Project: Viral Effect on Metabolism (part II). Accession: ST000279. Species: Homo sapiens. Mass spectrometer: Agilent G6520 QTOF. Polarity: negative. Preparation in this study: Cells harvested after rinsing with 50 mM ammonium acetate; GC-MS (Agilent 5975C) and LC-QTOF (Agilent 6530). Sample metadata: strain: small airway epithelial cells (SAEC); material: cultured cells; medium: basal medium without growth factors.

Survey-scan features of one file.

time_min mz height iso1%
15.19 255.025 1.9e3 -
15.19 450.306 1.6e3 -
15.19 260.106 1.5e3 -
15.19 413.125 1.2e3 -
15.21 388.970 2.3e3 -
15.21 280.984 2.0e3 -
15.21 261.126 1.9e3 -
15.22 459.310 3.9e3 -
15.22 232.924 3.0e3 23
15.22 448.268 1.9e3 -
15.22 591.335 1.8e3 -
15.22 156.949 1.5e3 -
15.22 253.217 1.4e3 -
15.24 325.019 2.0e3 -
15.24 231.100 1.2e3 -
15.24 338.973 1.2e3 -
15.24 511.280 1.2e3 -
15.24 260.881 1.1e3 -
15.26 275.106 2.0e3 -
15.26 365.228 1.8e3 -
15.26 418.256 1.5e3 -
15.26 245.111 1.5e3 -
15.26 409.279 1.3e3 -
15.27 291.102 2.1e3 -
15.27 501.271 1.2e3 -
15.29 609.353 1.9e3 -
15.29 366.989 1.8e3 -
15.29 490.290 1.5e3 -
15.29 203.066 1.5e3 -
15.29 297.202 1.5e3 -
15.29 495.273 1.3e3 51
15.29 513.279 1.2e3 -
15.31 351.013 3.0e3 -
15.31 347.211 1.9e3 -
15.31 339.031 1.7e3 -
15.32 263.107 1.8e3 -
15.34 313.051 1.4e3 -
15.36 156.952 1.6e3 -
15.36 288.974 1.4e3 -
15.36 309.091 1.3e3 -
15.37 144.067 3.5e3 -
15.37 128.035 2.6e3 -
15.37 253.071 1.8e3 -
15.37 134.973 1.3e3 -
15.37 293.112 1.1e3 -
15.39 205.068 2.7e3 -
15.39 170.047 2.0e3 -
15.39 203.071 1.6e3 -
15.39 272.151 1.2e3 -
15.39 261.073 1.1e3 -
15.41 78.960 3.6e3 -
15.41 174.957 2.5e3 -
15.41 192.019 2.2e3 -
15.41 418.249 1.4e3 -
15.41 188.977 1.3e3 -
15.41 293.175 1.1e3 -
15.42 96.970 2.9e3 -
15.42 173.043 2.5e3 -
15.42 218.068 2.5e3 -
15.42 120.981 2.3e3 -
15.42 421.064 2.0e3 -
15.42 192.069 1.8e3 -
15.42 287.985 1.6e3 -
15.42 444.080 1.3e3 -
15.44 130.052 2.8e3 -
15.44 191.056 1.7e3 -
15.46 272.006 1.3e3 -
15.47 263.038 2.1e3 -
15.47 325.174 1.4e3 -
15.47 297.202 1.2e3 -
15.47 460.303 1.2e3 -
15.49 475.297 1.8e3 -
15.49 99.045 1.1e3 -
15.49 381.099 1.1e3 -
15.51 129.020 3.5e3 -
15.51 450.311 1.5e3 -
15.51 145.054 1.3e3 -
15.52 130.993 3.6e3 -
15.52 173.081 1.6e3 -
15.52 271.079 1.5e3 -
15.52 131.030 1.3e3 -
15.52 445.287 1.2e3 -
15.52 621.351 1.1e3 -
15.52 322.045 1.1e3 -
15.54 187.097 2.5e3 -
15.54 258.922 1.6e3 -
15.54 180.992 1.5e3 -
15.54 300.049 1.4e3 -
15.54 477.324 1.2e3 -
15.56 635.121 2.2e3 29
15.56 463.291 1.8e3 -
15.56 651.092 1.5e3 -
15.57 117.018 3.5e3 -
15.57 365.234 1.7e3 -
15.59 249.019 3.9e3 -
15.61 152.046 3.0e3 -
15.61 170.971 2.2e3 -
15.61 136.984 1.5e3 -
15.61 176.983 1.5e3 -
15.61 276.222 1.4e3 -
15.62 132.029 2.4e3 -
15.62 236.989 1.8e3 -
15.64 68.051 3.0e3 -
15.64 211.999 2.3e3 -
15.64 255.021 1.4e3 -
15.64 280.987 1.3e3 -
15.66 190.018 3.8e3 -
15.66 536.068 1.6e3 -
15.67 227.975 1.4e3 -
15.69 365.230 1.7e3 -
15.69 180.996 1.2e3 -
15.72 378.099 1.8e3 -
15.76 489.281 1.9e3 -
15.76 681.985 1.4e3 -
15.76 330.984 1.2e3 -
15.77 666.010 3.9e3 28
15.77 650.038 3.0e3 27
15.77 563.066 2.9e3 -
15.77 494.048 1.4e3 -
15.79 319.044 2.6e3 -
15.79 192.987 1.3e3 -
15.81 274.054 1.2e3 -
15.82 247.053 3.7e3 -
15.82 193.983 2.5e3 -
15.82 269.019 1.4e3 -
15.82 220.064 1.2e3 -
15.84 525.074 2.5e3 -
15.84 267.045 1.5e3 -
15.84 230.993 1.4e3 -
15.84 269.024 1.3e3 -
15.84 287.028 1.2e3 -
15.84 172.004 1.1e3 -
15.86 264.040 3.9e3 -
15.86 531.093 1.9e3 -
15.86 547.053 1.3e3 -
15.86 78.960 1.2e3 -
15.86 205.056 1.1e3 -
15.87 784.149 1.8e3 43
15.87 640.963 1.3e3 -
15.87 160.962 1.3e3 -
15.87 280.992 1.3e3 -
15.87 127.076 1.1e3 -
15.89 138.979 3.4e3 -
15.89 282.020 2.9e3 -
15.89 535.036 2.9e3 25
15.89 171.066 2.8e3 -
15.89 522.041 2.2e3 -
15.89 363.008 1.4e3 -
15.89 640.955 1.3e3 -
15.89 280.987 1.1e3 -
15.91 609.011 3.3e3 20
15.91 356.991 2.0e3 -
15.91 199.000 1.7e3 -
15.91 384.986 1.6e3 -
15.91 706.992 1.2e3 -
15.92 118.943 3.4e3 -
15.92 134.917 2.7e3 -
15.92 241.012 1.2e3 -
15.94 263.036 1.9e3 -
15.94 101.024 1.4e3 -
15.94 325.019 1.3e3 -
15.97 288.952 1.6e3 -
15.97 322.046 1.2e3 -
15.99 285.043 3.2e3 24
15.99 304.170 1.3e3 -
15.99 515.289 1.1e3 -
16.01 174.955 1.9e3 -
16.01 463.035 1.8e3 -
16.01 686.097 1.5e3 -
16.01 448.274 1.3e3 -
16.01 261.128 1.2e3 -
16.01 215.036 1.2e3 -
16.02 426.081 2.1e3 -
16.02 487.277 1.9e3 46
16.02 130.993 1.4e3 -
16.04 447.062 3.3e3 22
16.04 156.951 1.5e3 -
16.04 418.252 1.3e3 -
16.04 180.992 1.2e3 -
16.06 489.274 2.2e3 -
16.06 184.002 1.7e3 -
16.06 463.286 1.7e3 -
16.07 196.994 1.6e3 -
16.09 375.179 1.4e3 -
16.11 419.268 1.1e3 -
16.12 211.065 1.2e3 -
16.16 323.027 2.7e3 -
16.16 297.199 1.2e3 -
16.17 297.204 1.3e3 -
16.19 368.037 3.7e3 -
16.19 384.010 2.1e3 -
16.19 448.266 1.5e3 -
16.19 230.991 1.2e3 -
16.21 338.065 1.5e3 -
16.21 423.275 1.5e3 -
16.27 226.994 2.2e3 -
16.29 143.012 3.4e3 -
16.32 242.967 2.8e3 -
16.32 369.002 2.4e3 24
16.34 489.274 1.8e3 -
